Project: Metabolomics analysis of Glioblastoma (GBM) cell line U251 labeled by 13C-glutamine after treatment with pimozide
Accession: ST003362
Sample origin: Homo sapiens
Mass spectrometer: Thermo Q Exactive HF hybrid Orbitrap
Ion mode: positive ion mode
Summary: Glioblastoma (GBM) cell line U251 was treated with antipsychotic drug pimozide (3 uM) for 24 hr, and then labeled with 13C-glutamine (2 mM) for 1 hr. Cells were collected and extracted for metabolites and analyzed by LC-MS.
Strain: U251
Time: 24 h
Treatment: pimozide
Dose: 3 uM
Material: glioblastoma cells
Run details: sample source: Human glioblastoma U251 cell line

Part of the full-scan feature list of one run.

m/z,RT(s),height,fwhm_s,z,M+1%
84.055,85,3.0e5,1,-,-
84.055,86,3.4e5,1,-,-
84.055,88,3.3e5,2,-,-
84.055,89,3.1e5,1,-,-
94.052,91,1.2e6,1,1,5
161.082,91,1.1e6,1,1,9
126.066,91,8.0e5,1,1,6
107.060,91,7.9e5,1,1,7
120.055,91,5.8e5,1,1,7
149.082,91,5.3e5,1,1,8
179.092,91,5.0e5,1,1,9
100.063,91,3.1e5,1,1,2
124.087,91,2.8e5,1,1,8
140.058,91,2.5e5,1,-,-
68.049,91,1.0e6,1,1,5
95.060,91,2.1e5,1,-,-
93.045,91,2.1e5,1,-,-
79.029,91,1.8e5,1,-,-
67.029,91,2.0e5,1,-,-
108.961,92,1.1e6,0,-,-
97.969,92,7.0e5,1,-,-
137.964,92,6.8e5,0,-,-
100.957,92,6.8e5,0,-,-
114.948,92,5.5e5,0,-,-
250.093,92,3.9e5,1,-,-
97.028,92,3.7e5,1,-,-
158.027,92,3.4e5,1,-,-
183.969,92,3.3e5,0,-,-
96.961,92,3.3e5,0,-,-
137.059,92,2.4e5,1,-,-
90.948,92,2.0e5,1,-,-
83.049,92,2.0e5,1,-,-
124.039,92,1.6e5,1,-,-
140.951,92,1.2e6,1,-,-
200.972,92,1.1e6,1,-,-
77.999,92,9.9e5,1,-,-
182.962,92,9.7e5,1,-,-
235.988,92,9.6e5,1,-,-
251.974,92,9.3e5,1,-,-
158.961,92,9.2e5,1,-,-
